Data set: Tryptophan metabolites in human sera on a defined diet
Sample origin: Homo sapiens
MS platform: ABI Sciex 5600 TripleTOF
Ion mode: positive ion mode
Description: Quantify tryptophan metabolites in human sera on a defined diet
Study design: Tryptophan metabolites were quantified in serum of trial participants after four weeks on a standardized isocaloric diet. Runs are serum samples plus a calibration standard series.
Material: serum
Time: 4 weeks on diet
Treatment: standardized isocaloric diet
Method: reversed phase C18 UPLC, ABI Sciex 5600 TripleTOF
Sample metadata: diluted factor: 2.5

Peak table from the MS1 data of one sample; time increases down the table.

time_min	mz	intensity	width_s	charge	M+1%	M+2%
12.34	357.266	1.9e3	21	1	22	-
12.38	350.269	2.1e3	23	-	-	-
12.42	229.166	2.5e4	7	-	-	-
12.42	334.271	7.3e3	9	-	-	-
12.42	425.262	7.2e3	7	-	-	-
12.42	373.314	5.2e3	7	-	-	-
12.42	355.302	4.3e3	9	-	-	-
12.42	294.274	3.9e3	9	-	-	-
12.42	251.152	3.7e3	9	-	-	-
12.42	312.286	2.4e3	9	-	-	-
12.42	353.232	1.6e3	11	-	-	-
12.42	295.272	1.4e3	16	-	-	-
12.42	292.219	1.1e3	7	-	-	-
12.42	253.167	1.0e3	9	-	-	-
12.42	313.233	8.8e2	11	-	-	-
12.42	457.331	8.5e2	11	-	-	-
12.46	369.266	3.0e3	14	1	26	6
12.46	329.269	1.6e3	14	-	-	-
12.46	332.256	8.8e2	21	-	-	-
12.50	357.317	9.9e3	11	1	38	-
12.50	375.330	3.6e3	16	-	-	-
12.50	276.222	3.0e3	16	-	-	-
12.50	264.221	2.6e3	9	-	-	-
12.50	242.236	2.3e3	9	1	21	-
12.54	469.293	8.1e3	9	1	25	5
12.54	172.186	1.5e3	11	-	-	-
12.54	236.225	1.3e3	21	-	-	-
12.54	440.322	8.5e2	16	-	-	-
12.57	325.232	8.3e4	7	1	20	-
12.57	285.235	7.6e4	7	-	-	-
12.57	429.296	7.3e3	7	1	32	6
12.57	473.329	4.2e3	14	-	-	-
12.57	472.355	2.2e3	11	-	-	-
12.57	347.219	1.5e3	16	-	-	-
12.61	403.337	2.0e3	11	1	25	-
12.61	281.203	8.9e2	14	-	-	-
12.65	286.174	5.8e4	7	1	24	-
12.65	381.353	1.4e3	11	-	-	-
12.65	327.044	1.3e3	9	-	-	-
12.65	122.106	1.0e3	18	-	-	-
12.69	257.201	1.5e3	11	1	25	-
12.73	251.154	1.1e4	7	-	-	-
12.73	209.137	7.2e3	9	-	-	-
12.73	417.294	3.9e3	9	1	29	-
12.73	350.268	2.2e3	25	-	-	-
12.73	328.284	1.2e3	9	-	-	-
12.73	352.283	9.4e2	37	-	-	-
12.77	378.282	3.4e3	7	1	26	-
12.77	229.166	2.9e3	11	-	-	-
12.77	311.216	2.2e3	9	-	-	-
12.77	243.184	1.5e3	11	-	-	-
12.77	265.169	1.4e3	14	-	-	-
12.80	308.158	1.9e4	9	1	21	-
12.80	443.313	7.8e3	9	1	26	-
12.80	483.310	6.2e3	9	1	28	7
12.80	371.284	2.6e3	9	1	23	-
12.80	324.324	1.8e3	14	-	-	-
12.80	364.322	1.4e3	18	-	-	-
12.80	241.204	1.2e3	7	-	-	-
12.84	466.346	1.2e3	9	-	-	-
12.88	463.284	3.4e4	7	1	27	-
12.88	424.389	8.1e3	7	-	-	-
12.88	339.251	5.4e3	9	-	-	-
12.88	461.359	2.0e3	12	1	25	-
12.88	252.259	9.5e2	21	-	-	-
12.92	271.270	3.6e3	11	-	-	-
12.92	356.390	2.5e3	9	-	-	-
12.92	423.330	1.7e3	9	-	-	-
12.92	342.316	1.2e3	46	2	38	-
12.96	395.370	2.7e3	14	-	-	-
13.00	296.290	3.5e3	23	1	23	-
13.00	332.367	2.7e3	14	-	-	-
13.00	337.291	1.5e3	32	-	-	-
13.00	292.257	1.5e3	23	-	-	-
13.03	339.251	1.8e4	9	1	18	-
13.03	299.254	1.1e4	9	-	-	-
13.03	431.312	9.6e3	7	-	-	-
13.03	256.254	7.3e3	9	1	18	-
13.03	338.303	5.4e3	21	1	18	-
13.03	317.266	5.4e3	9	-	-	-
13.03	278.239	4.6e3	9	-	-	-
13.03	316.318	3.5e3	14	1	24	-
13.03	267.185	3.4e3	9	-	-	-
13.03	295.222	1.6e3	9	-	-	-
13.03	429.356	1.3e3	11	-	-	-
13.03	195.156	1.2e3	14	-	-	-
13.03	171.117	1.1e3	9	-	-	-
13.03	227.187	1.0e3	9	-	-	-
13.03	407.372	9.6e2	11	-	-	-
13.07	497.328	2.1e4	9	1	27	6
13.07	437.242	2.1e4	11	-	-	-
13.07	457.331	1.6e4	11	1	28	6
13.07	475.343	3.4e3	16	-	-	-
13.07	425.300	3.1e3	11	1	23	-
13.07	492.371	2.5e3	14	1	19	-
13.07	268.255	1.1e3	18	-	-	-
13.11	336.287	6.8e3	32	-	-	-
13.11	195.120	4.9e3	9	-	-	-
13.11	167.085	4.1e3	11	-	-	-
13.11	314.303	3.4e3	14	1	20	-
